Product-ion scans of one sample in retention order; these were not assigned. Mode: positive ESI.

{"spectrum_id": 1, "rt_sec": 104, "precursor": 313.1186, "masses": [123.082,162.990,249.198,257.179,268.047,283.022,291.959,294.007,295.131,295.961], "heights": [47,39,57,62,79,49,39,45,99,100]}

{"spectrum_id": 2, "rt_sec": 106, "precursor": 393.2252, "masses": [211.148,227.030,235.097,249.097,251.162,268.165,269.184,335.135,376.028,376.319], "heights": [20,21,17,24,30,100,28,41,16,19]}

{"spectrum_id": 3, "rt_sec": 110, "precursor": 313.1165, "masses": [109.115,163.171,241.133,254.001,257.133,267.222,271.943,293.094,294.005,296.302], "heights": [51,95,67,70,100,78,73,70,58,54]}

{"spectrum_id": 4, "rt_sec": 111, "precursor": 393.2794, "masses": [267.017,268.161,269.081,330.206,335.230,370.692,375.209,376.247,377.120,381.710], "heights": [17,100,30,15,15,18,28,37,15,15]}

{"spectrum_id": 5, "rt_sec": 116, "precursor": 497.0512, "masses": [211.898,341.003,401.038,425.057,436.953,442.956,461.023,477.106,479.040,480.101], "heights": [21,25,28,21,30,39,100,31,18,19]}

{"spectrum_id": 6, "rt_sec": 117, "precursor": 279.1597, "masses": [107.070,152.990,159.141,167.015,175.088,204.768,217.102,261.142,263.084,275.786], "heights": [57,44,100,58,47,50,75,94,72,41]}

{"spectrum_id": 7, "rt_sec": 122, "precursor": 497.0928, "masses": [336.204,401.079,437.060,443.130,444.105,460.724,461.010,478.127,479.086,479.860], "heights": [26,25,54,45,35,23,100,34,24,24]}

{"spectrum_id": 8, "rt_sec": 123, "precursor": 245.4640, "masses": [120.078,121.164,133.061,157.016,172.897,199.221,203.055,209.223,227.016,228.139], "heights": [42,37,29,27,51,73,51,24,100,53]}

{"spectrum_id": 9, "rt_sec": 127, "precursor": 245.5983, "masses": [135.959,181.061,185.085,199.090,200.212,204.116,216.084,216.965,226.197,227.133], "heights": [22,22,52,56,22,26,26,23,24,100]}

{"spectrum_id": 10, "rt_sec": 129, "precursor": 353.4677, "masses": [192.989,245.007,289.032,290.051,294.170,316.964,334.120,334.984,335.196,336.017], "heights": [7,14,27,11,6,42,45,100,8,21]}

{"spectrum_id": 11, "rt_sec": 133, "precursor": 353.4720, "masses": [244.964,271.042,288.961,289.114,290.073,291.040,317.014,334.079,335.031,335.984], "heights": [6,7,17,7,6,6,21,17,100,25]}

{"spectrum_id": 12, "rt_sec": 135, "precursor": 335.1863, "masses": [246.112,265.060,277.997,288.130,292.114,305.229,315.186,316.086,317.051,330.262], "heights": [57,61,85,52,100,84,63,61,84,54]}

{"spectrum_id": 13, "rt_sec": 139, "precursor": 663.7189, "masses": [363.370,493.147,495.204,496.175,551.264,552.257,553.184,607.288,608.350,644.008], "heights": [8,8,14,13,66,22,8,100,20,15]}

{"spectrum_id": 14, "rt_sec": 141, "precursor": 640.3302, "masses": [196.168,335.085,516.868,550.111,584.209,593.069,595.067,621.084,621.993,623.406], "heights": [100,38,37,42,37,71,37,44,54,56]}

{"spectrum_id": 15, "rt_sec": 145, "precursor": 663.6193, "masses": [334.029,495.163,496.115,497.277,551.270,552.198,553.388,607.326,608.234,617.783], "heights": [10,28,15,11,83,20,11,100,30,10]}

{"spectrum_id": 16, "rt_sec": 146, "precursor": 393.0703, "masses": [149.037,249.182,267.145,268.175,269.176,279.076,352.080,375.304,376.291,387.002], "heights": [65,38,69,100,58,46,28,66,45,33]}

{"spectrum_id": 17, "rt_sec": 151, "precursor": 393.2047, "masses": [149.014,251.122,268.112,269.102,335.063,371.087,372.327,376.101,376.331,377.235], "heights": [48,20,100,32,31,19,40,41,26,36]}

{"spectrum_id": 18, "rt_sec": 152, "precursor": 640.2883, "masses": [195.961,310.158,527.159,555.672,611.920,618.667,622.265,623.005,623.835,630.652], "heights": [73,79,67,100,66,66,100,91,72,80]}

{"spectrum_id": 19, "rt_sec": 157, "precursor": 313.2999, "masses": [108.959,180.897,187.991,227.068,228.035,253.022,285.085,294.192,294.354,295.066], "heights": [28,32,34,28,35,35,38,36,39,100]}

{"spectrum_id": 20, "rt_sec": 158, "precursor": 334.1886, "masses": [209.836,220.990,221.934,245.028,276.021,289.016,300.928,314.177,316.013,317.009], "heights": [45,42,41,39,46,47,37,80,100,84]}

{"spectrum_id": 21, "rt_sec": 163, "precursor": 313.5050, "masses": [109.053,159.055,173.090,215.053,228.243,247.740,267.119,294.115,295.118,296.306], "heights": [43,53,39,96,42,46,100,73,40,87]}

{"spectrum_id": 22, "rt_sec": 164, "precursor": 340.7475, "masses": [153.178,227.071,265.138,302.954,314.175,321.124,322.104,323.048,324.066,331.022], "heights": [30,41,43,45,39,33,100,39,67,31]}

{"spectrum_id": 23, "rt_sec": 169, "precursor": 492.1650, "masses": [310.034,338.220,419.140,432.114,464.460,470.457,473.033,473.404,475.084,476.416], "heights": [80,90,91,93,79,82,90,93,94,100]}

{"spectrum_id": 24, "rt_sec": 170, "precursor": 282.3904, "masses": [123.084,149.139,179.147,225.144,245.109,247.212,263.142,264.255,265.048,265.235], "heights": [20,14,14,14,26,100,38,16,47,75]}

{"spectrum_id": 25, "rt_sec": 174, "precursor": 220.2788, "masses": [108.084,118.990,125.147,158.959,161.062,172.803,178.116,191.147,201.032,202.075], "heights": [42,18,18,7,41,15,6,14,19,100]}

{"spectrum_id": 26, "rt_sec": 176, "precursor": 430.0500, "masses": [310.080,311.094,334.191,338.129,402.135,402.916,410.045,412.087,413.123,414.022], "heights": [100,31,35,38,34,33,52,43,28,28]}

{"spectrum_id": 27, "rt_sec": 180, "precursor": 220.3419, "masses": [151.959,160.990,171.960,178.084,198.835,199.772,200.058,200.967,202.010,202.991], "heights": [45,38,24,47,31,28,28,94,100,54]}

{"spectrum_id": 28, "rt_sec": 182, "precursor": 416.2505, "masses": [153.936,228.106,245.056,338.116,378.658,397.141,398.072,399.099,401.241,416.252], "heights": [14,38,100,13,12,32,14,26,11,12]}

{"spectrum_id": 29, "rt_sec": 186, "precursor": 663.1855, "masses": [495.250,496.314,551.234,552.262,607.258,608.280,643.695,644.868,645.978,647.255], "heights": [33,14,69,29,100,31,13,11,11,12]}

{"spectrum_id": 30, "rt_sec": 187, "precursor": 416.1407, "masses": [245.067,313.044,327.961,372.180,379.189,394.691,396.102,397.219,397.917,399.043], "heights": [49,34,41,34,39,49,37,100,47,38]}

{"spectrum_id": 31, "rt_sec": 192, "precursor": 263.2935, "masses": [185.240,199.167,202.991,204.867,227.097,229.147,235.240,243.106,245.048,245.262], "heights": [24,34,28,24,97,40,40,25,100,31]}

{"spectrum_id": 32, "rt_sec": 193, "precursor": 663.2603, "masses": [495.278,496.300,551.232,552.265,569.758,607.302,608.320,617.754,619.028,633.132], "heights": [43,23,85,28,13,100,32,14,16,15]}

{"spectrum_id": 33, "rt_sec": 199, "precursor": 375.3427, "masses": [279.956,328.164,332.280,340.045,341.053,355.077,356.120,357.090,357.994,358.954], "heights": [16,14,16,89,17,28,16,100,42,12]}

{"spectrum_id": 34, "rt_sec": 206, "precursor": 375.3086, "masses": [240.929,251.055,300.045,315.985,329.105,338.097,356.178,357.177,358.106,359.083], "heights": [8,19,11,9,10,15,45,100,54,18]}

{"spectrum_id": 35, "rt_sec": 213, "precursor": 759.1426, "masses": [368.022,565.822,592.961,634.026,643.964,713.613,720.968,739.887,740.102,740.874], "heights": [45,49,100,47,47,51,48,51,48,88]}

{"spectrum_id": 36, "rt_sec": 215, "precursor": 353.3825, "masses": [231.019,261.055,271.020,288.979,303.987,317.015,317.977,334.131,335.014,335.953], "heights": [9,18,13,34,17,36,12,66,100,17]}

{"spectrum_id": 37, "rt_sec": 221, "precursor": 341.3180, "masses": [241.063,243.074,259.069,269.039,270.022,277.082,287.045,288.057,305.003,323.049], "heights": [18,17,25,45,8,12,100,15,22,12]}

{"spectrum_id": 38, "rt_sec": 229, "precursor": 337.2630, "masses": [257.021,259.008,273.060,274.071,291.018,292.000,301.015,301.979,319.007,320.013], "heights": [7,8,70,12,51,14,100,16,40,4]}

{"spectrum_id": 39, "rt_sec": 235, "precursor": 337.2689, "masses": [257.038,259.023,273.024,274.023,291.027,292.030,301.012,302.014,318.996,320.008], "heights": [5,10,73,11,51,11,100,21,42,8]}

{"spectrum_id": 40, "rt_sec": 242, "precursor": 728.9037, "masses": [359.017,393.014,598.968,613.000,626.928,629.011,652.899,654.947,662.938,690.928], "heights": [25,100,11,13,22,20,12,16,23,14]}

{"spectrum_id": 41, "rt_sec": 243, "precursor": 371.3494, "masses": [260.963,289.044,313.015,316.962,335.000,335.990,352.084,353.002,354.000,358.085], "heights": [4,5,5,10,54,7,7,100,21,5]}

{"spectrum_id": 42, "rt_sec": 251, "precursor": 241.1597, "masses": [137.177,139.065,151.053,163.111,181.072,192.898,205.052,209.107,221.051,223.106], "heights": [8,62,7,8,24,8,13,14,11,100]}

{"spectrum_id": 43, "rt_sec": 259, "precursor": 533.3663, "masses": [215.080,259.000,337.013,339.178,401.107,445.201,489.155,514.138,515.128,516.045], "heights": [60,97,100,69,73,62,63,71,77,61]}

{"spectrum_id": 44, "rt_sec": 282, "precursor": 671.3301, "masses": [557.014,571.016,572.026,589.009,599.009,600.051,607.060,617.027,618.040,635.019], "heights": [30,60,30,38,100,47,37,56,24,71]}

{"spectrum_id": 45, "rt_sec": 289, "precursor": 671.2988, "masses": [403.194,557.080,571.014,572.027,589.071,599.016,600.038,606.991,617.035,635.024], "heights": [39,26,46,35,30,100,40,27,42,54]}

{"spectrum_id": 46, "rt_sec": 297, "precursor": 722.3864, "masses": [412.274,414.258,574.356,575.371,576.278,577.379,703.221,704.389,705.437,720.365], "heights": [10,16,25,18,28,10,9,31,9,100]}

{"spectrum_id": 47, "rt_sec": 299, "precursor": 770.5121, "masses": [733.126,736.127,750.225,751.021,752.316,752.828,753.324,754.345], "heights": [5,4,8,6,10,8,100,21]}

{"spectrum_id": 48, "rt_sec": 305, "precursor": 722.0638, "masses": [412.319,413.328,414.347,574.308,575.353,576.320,577.343,704.386,705.355,720.351], "heights": [18,9,15,36,20,24,8,85,26,100]}

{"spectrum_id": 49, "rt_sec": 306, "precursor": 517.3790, "masses": [287.057,429.160,447.118,480.174,481.196,482.080,498.158,499.209,500.193,501.218], "heights": [17,23,8,8,11,8,13,100,37,20]}

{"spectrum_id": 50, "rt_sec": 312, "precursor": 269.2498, "masses": [141.076,165.075,181.079,205.092,207.055,209.092,219.030,225.079,233.048,251.057], "heights": [43,15,13,12,55,64,21,45,36,100]}

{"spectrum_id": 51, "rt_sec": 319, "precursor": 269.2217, "masses": [139.042,141.059,165.109,207.067,209.063,219.071,225.100,233.075,249.046,251.061], "heights": [33,37,23,57,66,27,41,35,23,100]}

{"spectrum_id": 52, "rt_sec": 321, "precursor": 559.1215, "masses": [289.034,291.066,292.065,396.270,397.286,539.119,540.038,540.271,541.127,542.204], "heights": [15,100,14,23,10,12,14,12,21,17]}

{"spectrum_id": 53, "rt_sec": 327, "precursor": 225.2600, "masses": [119.021,147.085,167.080,175.070,179.084,181.027,190.928,197.084,205.077,207.062], "heights": [22,30,23,43,51,22,23,19,72,100]}

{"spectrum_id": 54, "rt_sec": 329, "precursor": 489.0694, "masses": [417.241,435.269,451.184,452.204,453.186,454.222,469.204,470.191,471.192,472.237], "heights": [15,25,28,14,53,16,80,33,100,24]}

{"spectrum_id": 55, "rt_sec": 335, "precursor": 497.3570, "masses": [427.155,428.166,429.115,439.204,440.201,441.206], "heights": [100,23,5,53,14,5]}

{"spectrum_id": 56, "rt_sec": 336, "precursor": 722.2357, "masses": [396.295,414.334,415.297,574.326,575.339,576.305,577.287,578.361,704.419,720.348], "heights": [8,40,12,7,6,100,28,6,14,25]}

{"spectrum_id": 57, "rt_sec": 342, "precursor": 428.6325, "masses": [173.143,225.144,377.279,392.261,393.126,409.124,410.280,411.251,412.138,413.273], "heights": [8,9,9,24,11,18,100,37,8,39]}

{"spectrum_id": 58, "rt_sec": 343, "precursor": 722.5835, "masses": [378.314,396.332,398.319,414.280,415.265,576.335,577.287,704.409,705.321,720.324], "heights": [11,12,11,46,7,100,41,21,15,11]}

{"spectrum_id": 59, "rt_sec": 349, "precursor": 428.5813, "masses": [150.116,260.159,382.249,393.169,394.216,409.197,410.252,411.187,412.276,413.277], "heights": [27,77,21,22,50,40,100,45,84,21]}

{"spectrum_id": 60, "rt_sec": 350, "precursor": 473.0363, "masses": [417.224,419.251,435.222,436.153,437.185,438.143,453.221,454.255,455.185,456.190], "heights": [11,26,26,12,28,10,100,35,78,29]}

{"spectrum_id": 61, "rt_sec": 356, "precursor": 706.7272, "masses": [380.257,398.320,399.357,560.357,561.377,562.216], "heights": [6,50,17,100,39,4]}

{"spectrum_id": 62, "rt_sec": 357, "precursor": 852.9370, "masses": [380.365,398.348,399.378,706.378,707.433,708.457], "heights": [5,14,7,100,34,12]}

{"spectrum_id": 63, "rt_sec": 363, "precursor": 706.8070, "masses": [380.267,398.238,399.316,560.328,561.340,562.355], "heights": [11,44,19,100,53,6]}

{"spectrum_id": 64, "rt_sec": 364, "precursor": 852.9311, "masses": [380.252,381.312,398.306,399.311,706.402,707.442,707.935,708.457], "heights": [4,7,32,10,100,67,4,19]}

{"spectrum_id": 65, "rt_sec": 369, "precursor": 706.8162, "masses": [380.352,398.320,399.294,560.368,561.336,562.344], "heights": [10,52,14,100,38,9]}

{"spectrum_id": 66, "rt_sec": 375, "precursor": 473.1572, "masses": [385.155,401.228,419.212,435.174,437.211,438.265,453.218,454.175,455.210,456.204], "heights": [17,20,29,35,36,14,79,25,100,24]}

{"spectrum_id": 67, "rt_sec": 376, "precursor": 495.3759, "masses": [425.135,426.131,427.214,437.206,439.184,475.260,476.275,477.120,478.144,479.182], "heights": [100,30,13,38,17,9,12,14,13,33]}

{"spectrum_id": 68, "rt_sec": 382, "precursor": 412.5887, "masses": [173.025,206.153,267.178,385.243,393.090,393.242,394.242,395.238,396.383,397.234], "heights": [16,21,50,17,26,19,24,28,15,100]}

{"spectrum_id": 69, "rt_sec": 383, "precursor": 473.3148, "masses": [309.137,339.114,355.110,419.227,435.194,437.182,453.217,454.197,455.209,456.217], "heights": [19,20,19,22,18,52,67,37,100,30]}

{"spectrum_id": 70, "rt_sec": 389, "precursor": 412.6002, "masses": [295.060,338.120,347.194,375.221,383.229,392.727,393.227,394.226,395.171,397.285], "heights": [9,11,12,20,9,9,100,23,32,20]}

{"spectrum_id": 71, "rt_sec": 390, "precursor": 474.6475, "masses": [283.132,409.261,419.189,421.230,437.222,438.206,439.250,455.208,456.220,457.219], "heights": [10,13,18,14,41,18,25,100,29,32]}

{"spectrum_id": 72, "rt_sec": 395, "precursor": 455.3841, "masses": [279.089,281.122,309.119,327.149,385.171,419.224,435.221,436.298,437.234,438.227], "heights": [14,14,10,11,11,30,25,13,100,18]}

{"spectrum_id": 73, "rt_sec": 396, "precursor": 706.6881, "masses": [380.322,398.270,399.236,560.325,561.306,562.349,687.118], "heights": [10,35,11,100,33,7,7]}

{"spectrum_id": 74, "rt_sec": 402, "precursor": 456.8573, "masses": [279.128,281.116,351.207,419.245,421.219,422.253,437.209,438.166,439.240,440.228], "heights": [13,26,13,22,59,18,80,23,100,18]}

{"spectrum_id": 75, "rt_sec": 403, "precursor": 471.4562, "masses": [279.093,297.108,425.262,435.239,436.247,437.208,452.205,453.202,454.217,455.230], "heights": [11,19,21,33,11,22,15,100,32,30]}

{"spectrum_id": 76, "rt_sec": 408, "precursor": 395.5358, "masses": [331.253,332.270,349.290,350.280,377.265,378.231], "heights": [23,6,19,6,100,25]}

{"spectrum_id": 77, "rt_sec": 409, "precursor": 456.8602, "masses": [279.131,281.151,283.137,311.177,419.193,421.223,437.214,438.202,439.242,440.249], "heights": [18,22,23,21,33,30,100,29,78,20]}

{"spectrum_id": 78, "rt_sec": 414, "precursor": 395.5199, "masses": [331.254,332.272,349.278,350.289,377.252,378.252], "heights": [30,7,20,7,100,21]}

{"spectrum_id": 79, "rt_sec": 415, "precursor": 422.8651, "masses": [293.240,305.204,359.284,375.254,387.266,388.254,403.269,404.305,405.310,406.308], "heights": [9,8,18,7,43,13,48,14,100,27]}

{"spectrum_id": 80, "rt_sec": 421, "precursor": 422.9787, "masses": [293.255,359.293,360.321,377.326,387.328,388.282,403.298,404.308,405.270,406.248], "heights": [12,22,8,8,29,10,25,8,100,25]}

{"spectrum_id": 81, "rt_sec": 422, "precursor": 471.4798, "masses": [299.111,385.181,417.224,435.222,436.172,437.195,452.177,453.219,454.180,455.239], "heights": [13,11,26,83,17,27,24,100,24,40]}

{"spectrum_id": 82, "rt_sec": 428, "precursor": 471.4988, "masses": [325.100,345.149,401.140,435.230,436.198,437.197,452.180,453.207,454.225,455.194], "heights": [11,25,10,35,10,22,16,100,22,31]}

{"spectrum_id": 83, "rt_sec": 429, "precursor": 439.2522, "masses": [281.102,283.165,307.095,377.238,391.314,403.220,419.236,420.222,421.229,422.293], "heights": [32,34,11,11,13,16,100,33,74,15]}

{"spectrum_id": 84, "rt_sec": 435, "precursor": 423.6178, "masses": [337.259,389.316,405.334,406.287,407.314], "heights": [12,7,100,33,17]}

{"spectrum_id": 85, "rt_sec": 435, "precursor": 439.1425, "masses": [281.131,283.169,295.136,351.155,401.195,403.216,419.199,420.248,421.212,422.258], "heights": [40,10,8,13,11,26,63,24,100,19]}

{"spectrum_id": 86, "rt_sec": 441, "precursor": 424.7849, "masses": [361.363,362.305,379.285,389.296,390.319,405.292,406.318,407.325,408.301], "heights": [19,4,4,29,10,31,9,100,24]}

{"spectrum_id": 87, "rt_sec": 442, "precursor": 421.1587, "masses": [293.235,357.297,358.321,375.283,376.261,403.282,404.274,405.266], "heights": [6,23,7,19,4,100,22,6]}

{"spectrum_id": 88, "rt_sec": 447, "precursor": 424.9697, "masses": [361.250,362.300,377.331,389.302,390.287,405.308,406.318,407.286,408.261], "heights": [11,6,4,24,7,37,11,100,18]}

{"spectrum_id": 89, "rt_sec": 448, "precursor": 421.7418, "masses": [293.200,357.258,359.249,375.260,376.267,387.225,402.208,403.273,404.271,405.271], "heights": [8,18,8,25,9,7,7,100,30,39]}

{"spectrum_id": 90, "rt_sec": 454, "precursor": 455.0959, "masses": [309.169,319.118,337.133,417.204,418.223,419.224,435.199,436.225,437.198,438.226], "heights": [11,13,21,49,11,21,100,28,77,17]}

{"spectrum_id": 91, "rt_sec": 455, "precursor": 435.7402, "masses": [319.150,337.141,338.122,347.166,351.250,361.186,399.208,417.187,418.215,419.250], "heights": [32,59,16,23,29,21,29,100,26,19]}

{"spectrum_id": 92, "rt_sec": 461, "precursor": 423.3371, "masses": [359.307,360.295,377.293,378.290,405.289,406.285], "heights": [21,6,16,4,100,25]}

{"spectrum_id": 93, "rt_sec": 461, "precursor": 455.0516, "masses": [245.033,297.065,309.136,409.233,417.188,419.231,435.232,436.197,437.209,438.248], "heights": [11,11,16,13,15,21,70,18,100,29]}

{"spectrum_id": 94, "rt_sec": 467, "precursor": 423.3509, "masses": [359.301,360.276,375.271,377.337,403.267,405.264,406.273], "heights": [19,5,6,16,10,100,26]}

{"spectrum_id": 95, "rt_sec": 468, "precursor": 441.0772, "masses": [267.133,283.170,299.115,323.163,403.217,405.246,421.230,422.244,423.231,424.229], "heights": [10,18,11,14,19,23,100,21,71,14]}

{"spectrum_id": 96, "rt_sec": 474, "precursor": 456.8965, "masses": [165.082,403.217,409.224,419.193,420.233,421.273,437.213,438.215,439.232,440.263], "heights": [10,16,11,25,12,39,79,27,100,25]}

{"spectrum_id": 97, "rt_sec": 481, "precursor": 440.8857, "masses": [281.102,323.173,351.175,393.251,403.242,405.227,421.240,422.242,423.248,424.244], "heights": [13,12,12,15,19,43,97,27,100,22]}

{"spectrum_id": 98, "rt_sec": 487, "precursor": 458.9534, "masses": [283.118,313.189,325.198,353.171,413.274,421.250,423.216,439.255,441.226,442.222], "heights": [13,20,22,22,18,14,28,37,100,29]}

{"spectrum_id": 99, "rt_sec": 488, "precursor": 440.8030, "masses": [299.143,335.167,353.152,395.229,403.217,405.233,421.220,422.213,423.245,424.219], "heights": [16,12,23,15,18,25,100,29,75,16]}

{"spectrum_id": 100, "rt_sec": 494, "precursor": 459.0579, "masses": [311.133,313.149,395.208,421.237,422.258,423.252,439.206,440.247,441.232,442.252], "heights": [7,15,7,39,14,31,100,32,60,11]}

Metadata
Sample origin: Fungi
MS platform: amaZon X
Preparation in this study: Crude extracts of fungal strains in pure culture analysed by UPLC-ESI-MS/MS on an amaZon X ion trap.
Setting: root endosphere isolate
Material: crude extract of pure fungal culture
Method: UPLC-ESI-MS/MS, amaZon X
Study: Metabolomics-based chemotaxonomy of root endophytic fungi - UPLC-ESI-MS/MS dataset
